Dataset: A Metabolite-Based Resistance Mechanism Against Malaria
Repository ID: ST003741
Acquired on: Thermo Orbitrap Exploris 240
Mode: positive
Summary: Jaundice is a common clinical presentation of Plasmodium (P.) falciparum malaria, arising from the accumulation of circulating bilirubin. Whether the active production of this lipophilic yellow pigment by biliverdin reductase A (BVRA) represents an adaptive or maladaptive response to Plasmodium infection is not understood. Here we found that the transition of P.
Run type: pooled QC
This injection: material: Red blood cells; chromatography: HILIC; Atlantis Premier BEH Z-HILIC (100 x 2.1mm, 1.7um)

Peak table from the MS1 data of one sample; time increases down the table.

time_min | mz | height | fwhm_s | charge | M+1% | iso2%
11.47 | 202.2275 | 6.0e4 | 63 | - | - | -
11.47 | 374.2392 | 4.9e4 | 7 | - | - | -
11.48 | 179.1281 | 1.1e5 | 5 | - | - | -
11.50 | 156.1493 | 1.4e5 | 11 | 1 | 9 | -
11.51 | 457.1680 | 3.6e5 | 8 | 1 | 24 | 11
11.51 | 167.0126 | 3.0e5 | 82 | - | - | -
11.51 | 185.6298 | 6.0e4 | 7 | - | - | -
11.53 | 207.1548 | 6.4e4 | 8 | - | - | -
11.55 | 194.1173 | 3.6e5 | 7 | - | - | -
11.56 | 474.1031 | 2.4e5 | 7 | 1 | 16 | -
11.56 | 233.6545 | 5.2e4 | 14 | 2 | 40 | -
11.58 | 83.0602 | 1.7e5 | 14 | - | - | -
11.58 | 179.6298 | 1.0e5 | 4 | - | - | -
11.59 | 130.1588 | 3.9e5 | 19 | - | - | -
11.61 | 186.9807 | 3.0e5 | 93 | - | - | -
11.64 | 194.1173 | 3.6e5 | 7 | - | - | -
11.65 | 167.0125 | 3.2e5 | 6 | - | - | -
11.67 | 369.2331 | 4.0e4 | 12 | - | - | -
11.68 | 370.2462 | 6.4e4 | 10 | - | - | -
11.68 | 375.2233 | 5.0e4 | 7 | - | - | -
11.68 | 526.4306 | 4.7e4 | 121 | - | - | -
11.70 | 411.2961 | 8.9e4 | 19 | 1 | 31 | -
11.72 | 130.1588 | 4.0e5 | 10 | - | - | -
11.72 | 364.3417 | 4.9e4 | 212 | 1 | 22 | -
11.73 | 115.1228 | 3.1e5 | 120 | - | - | -
11.73 | 102.1275 | 1.7e5 | 128 | - | - | -
11.73 | 206.6503 | 9.3e4 | 20 | - | - | -
11.73 | 452.3940 | 4.3e4 | 235 | - | - | -
11.73 | 369.2612 | 3.7e4 | 11 | - | - | -
11.75 | 380.3366 | 5.5e4 | 412 | - | - | -
11.75 | 360.2577 | 5.1e4 | 12 | - | - | -
11.76 | 90.0548 | 1.9e5 | 17 | - | - | -
11.76 | 446.2602 | 1.4e5 | 8 | 1 | 17 | -
11.76 | 223.6338 | 9.6e4 | 8 | - | - | -
11.76 | 457.1750 | 8.2e4 | 11 | - | - | -
11.76 | 306.0929 | 6.9e4 | 6 | - | - | -
11.76 | 253.0850 | 4.9e4 | 5 | - | - | -
11.76 | 512.4149 | 4.1e4 | 173 | - | - | -
11.78 | 179.6269 | 1.4e5 | 12 | - | - | -
11.78 | 179.1229 | 4.4e4 | 7 | - | - | -
11.78 | 379.2312 | 4.1e4 | 12 | - | - | -
11.78 | 229.1544 | 3.8e4 | 11 | - | - | -
11.79 | 490.2502 | 7.1e4 | 7 | 1 | 18 | -
11.79 | 447.9708 | 6.5e4 | 15 | - | - | -
11.79 | 428.0272 | 6.4e4 | 19 | - | - | -
11.79 | 309.1290 | 6.1e4 | 6 | - | - | -
11.79 | 394.3522 | 5.6e4 | 197 | - | - | -
11.79 | 210.1123 | 3.7e4 | 54 | - | - | -
11.81 | 75.0996 | 4.0e5 | 6 | - | - | -
11.81 | 114.0660 | 2.3e5 | 34 | - | - | -
11.81 | 83.0602 | 1.9e5 | 357 | - | - | -
11.81 | 503.1796 | 1.2e5 | 11 | 1 | 26 | -
11.81 | 199.6415 | 8.0e4 | 9 | 2 | 25 | -
11.81 | 292.0959 | 7.8e4 | 7 | - | - | -
11.81 | 446.9975 | 6.4e4 | 11 | - | - | -
11.81 | 214.2526 | 4.6e4 | 193 | - | - | -
11.82 | 194.1173 | 4.1e5 | 9 | - | - | -
11.82 | 303.0676 | 1.1e5 | 6 | - | - | -
11.82 | 393.0176 | 8.2e4 | 19 | - | - | -
11.82 | 89.3129 | 5.9e4 | 12 | - | - | -
11.82 | 448.9792 | 5.9e4 | 13 | - | - | -
11.82 | 394.1118 | 5.5e4 | 11 | - | - | -
11.82 | 137.0430 | 4.6e4 | 14 | - | - | -
11.82 | 322.2583 | 4.4e4 | 108 | - | - | -
11.82 | 233.0666 | 4.0e4 | 14 | - | - | -
11.84 | 697.1003 | 3.6e5 | 10 | 1 | 24 | -
11.84 | 358.2465 | 3.2e5 | 14 | - | - | -
11.84 | 428.2861 | 1.6e5 | 10 | 1 | 30 | -
11.84 | 719.0824 | 1.1e5 | 11 | - | - | -
11.84 | 131.1622 | 5.3e4 | 142 | - | - | -
11.84 | 445.9999 | 4.7e4 | 18 | - | - | -
11.84 | 408.9917 | 4.6e4 | 20 | - | - | -
11.84 | 486.1045 | 3.7e4 | 7 | - | - | -
11.85 | 137.0456 | 4.6e5 | 15 | 1 | 6 | -
11.85 | 232.9614 | 1.5e5 | 8 | - | - | -
11.85 | 387.0097 | 1.3e5 | 17 | 1 | 16 | -
11.85 | 350.0510 | 9.5e4 | 12 | - | - | -
11.85 | 432.0561 | 6.5e4 | 6 | - | - | -
11.85 | 357.2692 | 5.2e4 | 12 | - | - | -
11.85 | 97.0267 | 3.8e4 | 12 | - | - | -
11.87 | 482.0912 | 2.8e5 | 7 | 1 | 16 | -
11.87 | 273.9880 | 1.6e5 | 8 | - | - | -
11.87 | 138.0580 | 9.9e4 | 8 | - | - | -
11.87 | 535.0022 | 5.6e4 | 8 | - | - | -
11.87 | 88.0391 | 5.4e4 | 7 | - | - | -
11.87 | 319.9934 | 5.3e4 | 5 | - | - | -
11.87 | 538.0109 | 5.0e4 | 7 | - | - | -
11.87 | 349.0679 | 4.5e4 | 13 | - | - | -
11.87 | 520.0378 | 4.4e4 | 7 | - | - | -
11.87 | 349.0400 | 4.4e4 | 14 | - | - | -
11.87 | 539.0080 | 4.0e4 | 7 | - | - | -
11.87 | 350.1010 | 3.9e4 | 16 | - | - | -
11.88 | 194.1172 | 4.0e5 | 10 | - | - | -
11.88 | 88.0755 | 2.4e5 | 17 | - | - | -
11.88 | 132.1017 | 2.4e5 | 7 | - | - | -
11.88 | 185.1281 | 1.6e5 | 5 | - | - | -
11.88 | 357.2269 | 6.3e4 | 12 | - | - | -
11.90 | 130.1588 | 3.8e5 | 10 | - | - | -
11.90 | 619.3525 | 1.4e5 | 27 | - | - | -
11.90 | 205.0816 | 8.3e4 | 7 | - | - | -
11.90 | 178.0084 | 3.8e4 | 11 | - | - | -
11.92 | 76.0391 | 1.8e5 | 26 | - | - | -
11.92 | 349.0650 | 4.4e4 | 9 | - | - | -
11.95 | 249.1078 | 2.4e5 | 7 | 1 | 11 | -
11.95 | 336.1397 | 1.8e5 | 7 | 1 | 16 | -
11.95 | 619.6868 | 7.6e4 | 34 | - | - | -
11.96 | 186.9807 | 2.6e5 | 14 | - | - | -
11.98 | 619.0183 | 1.4e5 | 36 | - | - | -
11.99 | 364.1167 | 4.6e4 | 7 | - | - | -
12.04 | 194.1172 | 3.6e5 | 6 | - | - | -
12.04 | 157.0798 | 2.1e5 | 4 | - | - | -
12.07 | 175.1438 | 3.2e5 | 6 | 1 | 9 | -
12.07 | 72.0807 | 2.2e5 | 32 | 1 | 5 | -
12.07 | 504.1231 | 1.3e5 | 8 | 1 | 16 | -
12.07 | 526.1051 | 3.9e4 | 7 | - | - | -
12.09 | 258.0016 | 2.8e5 | 8 | 1 | 10 | 39
12.09 | 110.0711 | 2.2e5 | 7 | 1 | 7 | -
12.09 | 178.0584 | 1.6e5 | 7 | - | - | -
12.09 | 115.0878 | 1.4e5 | 8 | - | - | -
12.09 | 258.9994 | 1.0e5 | 8 | - | - | -
12.09 | 274.1030 | 1.0e5 | 6 | - | - | -
12.09 | 157.0736 | 7.3e4 | 7 | - | - | -
12.09 | 264.0217 | 6.8e4 | 9 | - | - | -
12.09 | 161.0933 | 5.9e4 | 8 | - | - | -
12.09 | 441.1908 | 5.8e4 | 9 | - | - | -
12.09 | 240.0289 | 5.2e4 | 9 | - | - | -
12.09 | 620.0210 | 4.2e4 | 31 | - | - | -
12.09 | 184.0786 | 4.1e4 | 7 | - | - | -
12.09 | 322.9807 | 3.7e4 | 9 | - | - | -
12.10 | 254.9934 | 3.1e5 | 9 | 1 | 8 | -
12.10 | 261.0135 | 7.7e4 | 9 | - | - | -
12.10 | 211.0036 | 5.6e4 | 8 | - | - | -
12.10 | 206.0247 | 5.0e4 | 10 | - | - | -
12.10 | 260.1965 | 4.5e4 | 7 | - | - | -
12.10 | 203.2227 | 4.2e4 | 14 | - | - | -
12.12 | 490.2501 | 1.2e5 | 6 | - | - | -
12.12 | 306.1292 | 5.8e4 | 7 | - | - | -
12.12 | 200.0404 | 5.8e4 | 10 | - | - | -
12.12 | 111.0551 | 5.7e4 | 11 | - | - | -
12.13 | 243.1432 | 1.6e5 | 4 | - | - | -
12.15 | 194.1172 | 3.7e5 | 6 | - | - | -
12.16 | 167.0125 | 3.4e5 | 20 | - | - | -
12.16 | 186.9807 | 2.8e5 | 4 | - | - | -
12.18 | 123.0551 | 4.0e5 | 6 | - | - | -
12.18 | 574.0938 | 8.8e4 | 8 | 1 | 24 | -
12.19 | 88.0755 | 2.4e5 | 16 | - | - | -
12.19 | 103.1228 | 7.7e4 | 152 | - | - | -
12.19 | 606.0836 | 5.3e4 | 16 | - | - | -
12.19 | 191.0660 | 4.9e4 | 7 | - | - | -
12.21 | 130.0861 | 2.1e5 | 9 | - | - | -
12.21 | 84.0806 | 4.9e4 | 17 | - | - | -
12.23 | 73.7910 | 3.8e5 | 3 | - | - | -
12.23 | 268.1034 | 5.3e4 | 16 | - | - | -
12.24 | 664.1451 | 1.0e5 | 9 | - | - | -
12.24 | 73.7902 | 4.9e4 | 10 | - | - | -
12.24 | 172.0715 | 4.3e4 | 8 | - | - | -
12.24 | 786.0223 | 4.1e4 | 10 | 1 | 34 | -
12.26 | 241.1293 | 4.9e4 | 5 | - | - | -
12.26 | 166.0300 | 3.9e4 | 4 | - | - | -
12.27 | 132.1017 | 2.5e5 | 19 | - | - | -
12.27 | 114.0660 | 2.2e5 | 13 | - | - | -
12.27 | 90.0548 | 2.0e5 | 18 | - | - | -
12.27 | 657.3718 | 1.6e5 | 9 | 2 | 65 | -
12.27 | 335.0634 | 1.5e5 | 32 | - | - | -
12.27 | 332.5613 | 1.4e5 | 6 | 2 | 20 | -
12.27 | 763.0320 | 1.4e5 | 8 | - | - | -
12.27 | 720.0351 | 1.4e5 | 9 | - | - | -
12.27 | 721.0333 | 1.3e5 | 8 | 1 | 58 | -
12.27 | 656.8818 | 1.1e5 | 12 | - | - | -
12.27 | 425.1960 | 1.1e5 | 6 | 1 | 20 | -
12.27 | 702.0709 | 9.2e4 | 10 | 1 | 39 | -
12.27 | 383.1491 | 8.3e4 | 6 | - | - | -
12.27 | 690.5706 | 7.9e4 | 5 | 2 | 51 | -
12.27 | 301.1518 | 5.9e4 | 6 | - | - | -
12.27 | 665.1333 | 5.0e4 | 4 | - | - | -
12.27 | 252.1438 | 3.7e4 | 9 | - | - | -
12.29 | 73.9025 | 1.9e5 | 6 | - | - | -
12.29 | 184.0731 | 1.8e5 | 6 | - | - | -
12.29 | 239.1057 | 1.5e5 | 6 | - | - | -
12.29 | 764.0396 | 1.5e5 | 9 | 1 | 37 | 12
12.29 | 375.1981 | 1.1e5 | 6 | - | - | -
12.29 | 683.0888 | 9.5e4 | 6 | 2 | 82 | -
12.29 | 292.0577 | 7.1e4 | 5 | - | - | -
12.29 | 692.0751 | 6.1e4 | 6 | 2 | 107 | -
12.29 | 717.0260 | 5.2e4 | 6 | 1 | 33 | -
12.29 | 122.0810 | 5.0e4 | 12 | - | - | -
12.29 | 336.3104 | 4.7e4 | 235 | - | - | -
12.29 | 132.0766 | 4.4e4 | 6 | - | - | -
12.29 | 147.0762 | 4.3e4 | 6 | - | - | -
12.29 | 276.1954 | 4.3e4 | 5 | - | - | -
12.29 | 542.0674 | 4.0e4 | 6 | - | - | -
12.29 | 73.9018 | 3.7e4 | 6 | - | - | -
12.30 | 194.1172 | 3.1e5 | 6 | - | - | -
12.30 | 124.0584 | 2.1e5 | 11 | - | - | -
12.30 | 306.1291 | 1.2e5 | 6 | - | - | -
12.30 | 168.0686 | 4.7e4 | 12 | - | - | -
12.30 | 368.2194 | 4.1e4 | 9 | - | - | -
12.32 | 263.0823 | 4.3e4 | 6 | - | - | -
12.33 | 72.0807 | 2.0e5 | 15 | - | - | -
12.33 | 253.0816 | 6.6e4 | 7 | - | - | -
12.33 | 708.0795 | 6.2e4 | 11 | - | - | -
12.35 | 194.1172 | 3.5e5 | 5 | - | - | -
12.35 | 263.0523 | 8.6e4 | 16 | - | - | -
12.36 | 586.3367 | 3.0e5 | 15 | 2 | 68 | -
12.36 | 522.2021 | 7.2e4 | 7 | 1 | 21 | -
12.36 | 242.6328 | 4.9e4 | 5 | - | - | -
12.38 | 186.9807 | 2.8e5 | 13 | - | - | -
12.38 | 185.9884 | 5.5e4 | 5 | - | - | -
12.38 | 242.6482 | 4.5e4 | 7 | - | - | -
12.40 | 181.9880 | 3.7e4 | 73 | - | - | -
12.43 | 621.8550 | 7.8e4 | 14 | 2 | 60 | -
12.43 | 247.1782 | 4.7e4 | 6 | - | - | -
12.46 | 494.8109 | 1.4e5 | 11 | - | - | -
12.46 | 303.8833 | 1.0e5 | 14 | - | - | -
12.46 | 470.8109 | 4.6e4 | 4 | - | - | -
12.46 | 213.6389 | 3.8e4 | 8 | 2 | 31 | -
12.49 | 205.1544 | 7.0e4 | 15 | - | - | -
12.50 | 130.1588 | 3.8e5 | 47 | - | - | -
12.52 | 117.1384 | 1.2e5 | 13 | - | - | -
12.53 | 185.9884 | 4.7e4 | 37 | - | - | -
12.55 | 274.1030 | 8.6e4 | 6 | - | - | -
12.66 | 276.1186 | 2.1e5 | 6 | 1 | 10 | -
12.67 | 167.0125 | 3.7e5 | 89 | - | - | -
12.67 | 191.0659 | 6.6e4 | 13 | - | - | -
12.70 | 226.0118 | 5.4e4 | 47 | - | - | -
12.70 | 725.4004 | 4.6e4 | 22 | 2 | 69 | -
12.72 | 194.1172 | 3.6e5 | 9 | - | - | -
12.75 | 188.1754 | 4.2e5 | 7 | 1 | 9 | -
12.76 | 213.0901 | 8.5e4 | 7 | - | - | -
12.78 | 243.1574 | 1.8e5 | 9 | 2 | 27 | -
12.78 | 263.0870 | 5.0e4 | 8 | - | - | -
12.86 | 219.1337 | 4.6e4 | 7 | - | - | -
12.87 | 244.1653 | 3.9e5 | 6 | 1 | 11 | -
12.97 | 74.0970 | 1.8e5 | 6 | - | - | -
12.97 | 74.0979 | 6.8e4 | 4 | - | - | -
12.97 | 260.0526 | 5.1e4 | 6 | - | - | -
12.98 | 495.1009 | 1.3e5 | 6 | - | - | -
12.98 | 344.0654 | 7.0e4 | 6 | - | - | -
12.98 | 221.0765 | 4.3e4 | 7 | - | - | -
13.00 | 70.0649 | 2.3e5 | 4 | - | - | -
13.00 | 142.0262 | 2.3e5 | 29 | - | - | -
13.00 | 298.0964 | 4.6e4 | 10 | - | - | -
13.00 | 461.2712 | 4.1e4 | 7 | - | - | -
13.01 | 118.0861 | 4.6e5 | 106 | 1 | 8 | -
13.03 | 273.1383 | 7.6e4 | 44 | - | - | -
13.03 | 647.2305 | 5.1e4 | 6 | - | - | -
13.03 | 162.1123 | 3.7e4 | 12 | - | - | -
13.04 | 197.1006 | 3.4e5 | 9 | 1 | 9 | -
13.04 | 129.1133 | 2.4e5 | 9 | - | - | -
13.04 | 213.0745 | 7.3e4 | 9 | - | - | -
13.04 | 523.1653 | 6.2e4 | 8 | - | - | -
13.04 | 132.0766 | 5.8e4 | 12 | - | - | -
13.04 | 506.9958 | 5.8e4 | 9 | - | - | -
13.04 | 409.0189 | 4.5e4 | 7 | - | - | -
13.04 | 98.0598 | 3.7e4 | 194 | - | - | -
13.04 | 74.0783 | 3.7e4 | 4 | - | - | -
13.06 | 158.0922 | 4.3e5 | 6 | 1 | 6 | -
13.06 | 194.1172 | 4.2e5 | 5 | - | - | -
13.06 | 295.0773 | 2.4e5 | 9 | - | - | -
13.06 | 112.0868 | 2.0e5 | 8 | - | - | -
13.06 | 614.3463 | 1.7e5 | 19 | 3 | 75 | -
13.06 | 157.1082 | 1.6e5 | 6 | - | - | -
13.06 | 779.6997 | 1.1e5 | 7 | - | - | -
13.06 | 329.0150 | 1.0e5 | 8 | - | - | -
13.06 | 567.1655 | 1.0e5 | 6 | - | - | -
13.06 | 246.1809 | 1.0e5 | 5 | - | - | -
13.06 | 355.2505 | 1.0e5 | 6 | - | - | -
13.06 | 524.9685 | 7.5e4 | 10 | - | - | -
13.06 | 342.6239 | 6.0e4 | 10 | 2 | 33 | -
13.06 | 852.3049 | 5.0e4 | 8 | - | - | -
13.06 | 168.0653 | 4.9e4 | 30 | - | - | -
13.06 | 857.2678 | 4.0e4 | 16 | - | - | -
13.06 | 545.1837 | 3.9e4 | 5 | - | - | -
13.06 | 139.0500 | 3.9e4 | 44 | - | - | -
13.06 | 146.0810 | 3.8e4 | 41 | - | - | -
13.06 | 547.1320 | 3.7e4 | 7 | - | - | -
13.07 | 116.0704 | 3.8e5 | 6 | 1 | 5 | -
13.07 | 180.1354 | 3.7e5 | 6 | - | - | -
13.07 | 130.0973 | 2.9e5 | 6 | - | - | -
13.07 | 90.0547 | 2.2e5 | 321 | - | - | -
13.07 | 447.2068 | 1.8e5 | 6 | 1 | 13 | -
13.07 | 182.1359 | 9.6e4 | 6 | - | - | -
13.07 | 114.0548 | 7.8e4 | 210 | - | - | -
13.07 | 426.9918 | 7.0e4 | 9 | - | - | -
13.07 | 857.3687 | 6.2e4 | 7 | - | - | -
13.07 | 857.4681 | 6.0e4 | 13 | - | - | -
13.07 | 469.1888 | 5.8e4 | 7 | - | - | -
13.07 | 189.1594 | 5.2e4 | 9 | - | - | -
13.07 | 277.0436 | 4.9e4 | 6 | - | - | -
13.07 | 252.1438 | 4.7e4 | 11 | - | - | -
13.07 | 399.2378 | 4.7e4 | 4 | - | - | -
13.07 | 621.3178 | 4.7e4 | 5 | - | - | -
13.07 | 416.2134 | 4.5e4 | 19 | - | - | -
13.07 | 503.1267 | 4.0e4 | 6 | - | - | -
13.09 | 292.1976 | 7.0e4 | 7 | - | - | -
13.09 | 393.3386 | 6.8e4 | 81 | - | - | -
13.09 | 356.2791 | 5.9e4 | 39 | - | - | -
13.09 | 857.5680 | 5.4e4 | 8 | - | - | -
13.09 | 311.0514 | 5.0e4 | 10 | - | - | -
13.09 | 113.0708 | 4.3e4 | 38 | - | - | -
13.09 | 604.9724 | 4.3e4 | 9 | - | - | -
13.09 | 371.2120 | 4.2e4 | 6 | - | - | -
13.09 | 330.0129 | 4.2e4 | 8 | - | - | -
13.09 | 447.1973 | 3.9e4 | 6 | - | - | -
13.10 | 375.2232 | 1.6e5 | 6 | - | - | -
13.10 | 779.6081 | 8.8e4 | 7 | - | - | -
13.10 | 427.9895 | 8.3e4 | 10 | - | - | -
13.10 | 666.1312 | 6.6e4 | 9 | 1 | 44 | -
13.10 | 779.5170 | 5.4e4 | 12 | - | - | -
13.10 | 779.4258 | 5.1e4 | 8 | - | - | -
13.10 | 525.9662 | 4.9e4 | 8 | 1 | 48 | -
13.10 | 287.1539 | 4.1e4 | 94 | - | - | -
13.12 | 237.9545 | 1.1e5 | 43 | - | - | -
13.12 | 188.1153 | 7.9e4 | 7 | - | - | -
13.12 | 145.1082 | 5.2e4 | 6 | - | - | -
13.12 | 471.1032 | 4.1e4 | 6 | - | - | -
13.12 | 147.9309 | 3.9e4 | 20 | - | - | -
13.13 | 127.0976 | 2.3e5 | 7 | - | - | -
13.15 | 236.9567 | 1.3e5 | 42 | - | - | -
13.15 | 238.9521 | 5.4e4 | 42 | - | - | -
13.15 | 210.1123 | 4.6e4 | 82 | - | - | -
13.17 | 430.8612 | 1.6e5 | 14 | - | - | -
13.17 | 188.9574 | 1.2e5 | 18 | - | - | -
13.17 | 218.9839 | 9.4e4 | 44 | - | - | -
13.17 | 482.3385 | 5.2e4 | 16 | 1 | 41 | -
13.17 | 528.8380 | 4.2e4 | 12 | - | - | -
13.18 | 335.9313 | 1.4e5 | 16 | - | - | -
13.18 | 190.9570 | 1.2e5 | 17 | - | - | -
13.18 | 293.9070 | 1.1e5 | 18 | - | - | -
13.18 | 373.9110 | 8.1e4 | 17 | - | - | -
13.18 | 332.8844 | 7.8e4 | 16 | - | - | -
13.18 | 448.8339 | 4.8e4 | 12 | - | - | -
13.18 | 371.0358 | 4.8e4 | 13 | - | - | -
13.20 | 249.0714 | 1.2e5 | 7 | - | - | -
13.20 | 392.8816 | 9.7e4 | 14 | - | - | -
13.21 | 248.0874 | 4.9e4 | 8 | - | - | -
13.23 | 308.0638 | 1.5e5 | 6 | - | - | -
13.23 | 294.9047 | 1.0e5 | 16 | - | - | -
13.23 | 275.9342 | 6.7e4 | 34 | - | - | -
13.23 | 453.0541 | 4.3e4 | 6 | - | - | -
13.23 | 262.9066 | 3.8e4 | 13 | - | - | -
13.24 | 194.1173 | 4.3e5 | 34 | - | - | -
13.24 | 391.8837 | 8.4e4 | 14 | - | - | -
13.24 | 414.8635 | 8.3e4 | 14 | - | - | -
13.24 | 334.9335 | 4.8e4 | 19 | - | - | -
13.24 | 112.0503 | 4.0e4 | 6 | - | - | -
13.27 | 452.8432 | 4.5e4 | 14 | - | - | -
13.29 | 358.0294 | 5.9e4 | 27 | - | - | -
13.31 | 88.0755 | 2.3e5 | 80 | - | - | -
13.32 | 485.1985 | 4.9e4 | 9 | - | - | -
13.35 | 89.0974 | 2.9e5 | 9 | - | - | -
13.37 | 169.0945 | 1.1e5 | 8 | - | - | -
13.37 | 398.9857 | 4.4e4 | 8 | - | - | -
13.37 | 779.4261 | 4.2e4 | 10 | - | - | -
13.38 | 136.1062 | 1.1e5 | 7 | - | - | -
13.38 | 148.1097 | 6.2e4 | 5 | - | - | -
13.38 | 301.0090 | 5.7e4 | 7 | - | - | -
13.38 | 161.1282 | 4.6e4 | 6 | - | - | -
13.38 | 482.1527 | 4.4e4 | 7 | - | - | -
13.38 | 478.9898 | 4.1e4 | 9 | - | - | -
13.40 | 118.0861 | 4.7e5 | 19 | - | - | -
13.40 | 213.0979 | 2.9e5 | 5 | 1 | 8 | -
13.40 | 399.9835 | 6.5e4 | 8 | - | - | -
13.40 | 857.2669 | 5.7e4 | 4 | - | - | -
13.40 | 152.1293 | 5.5e4 | 7 | - | - | -
13.41 | 779.5171 | 4.9e4 | 10 | - | - | -
13.44 | 103.1228 | 1.2e5 | 10 | - | - | -
13.46 | 86.0962 | 1.2e5 | 15 | - | - | -
13.46 | 708.5103 | 3.8e4 | 16 | 1 | 57 | -
13.48 | 376.3246 | 4.6e4 | 16 | - | - | -
13.48 | 254.1595 | 3.7e4 | 33 | - | - | -
13.49 | 425.1960 | 7.3e4 | 10 | 1 | 26 | -
13.49 | 364.0649 | 5.2e4 | 15 | - | - | -
13.51 | 205.1179 | 1.4e5 | 6 | - | - | -
13.51 | 142.0861 | 5.9e4 | 6 | - | - | -
13.51 | 273.2534 | 5.7e4 | 17 | - | - | -
13.52 | 262.1394 | 8.7e4 | 11 | - | - | -
13.52 | 241.0308 | 5.8e4 | 7 | - | - | -
13.52 | 414.8634 | 5.0e4 | 14 | - | - | -
13.52 | 305.1088 | 4.2e4 | 6 | - | - | -
13.54 | 233.1857 | 5.9e4 | 14 | - | - | -
13.54 | 249.0450 | 5.5e4 | 7 | - | - | -
13.54 | 142.9479 | 4.1e4 | 35 | - | - | -
13.55 | 349.2077 | 1.0e5 | 6 | - | - | -
13.57 | 375.3212 | 2.0e5 | 34 | - | - | -
13.58 | 217.1908 | 3.7e4 | 18 | - | - | -
13.58 | 388.3165 | 3.7e4 | 23 | - | - | -
13.60 | 337.1714 | 1.9e5 | 15 | - | - | -
13.61 | 261.0367 | 5.0e4 | 17 | - | - | -
13.63 | 237.0155 | 6.2e4 | 14 | - | - | -
13.64 | 218.2224 | 9.1e4 | 18 | - | - | -
13.64 | 243.0262 | 4.9e4 | 21 | - | - | -
13.66 | 374.3009 | 1.0e5 | 10 | - | - | -
13.66 | 273.0368 | 8.7e4 | 17 | - | - | -
13.66 | 219.0050 | 7.0e4 | 15 | - | - | -
13.66 | 313.0292 | 4.5e4 | 15 | - | - | -
13.69 | 70.0650 | 4.6e5 | 4 | 1 | 8 | -
13.69 | 129.1385 | 1.1e5 | 4 | - | - | -
13.71 | 72.0807 | 3.5e5 | 5 | 1 | 7 | -
13.71 | 347.1670 | 6.2e4 | 6 | - | - | -
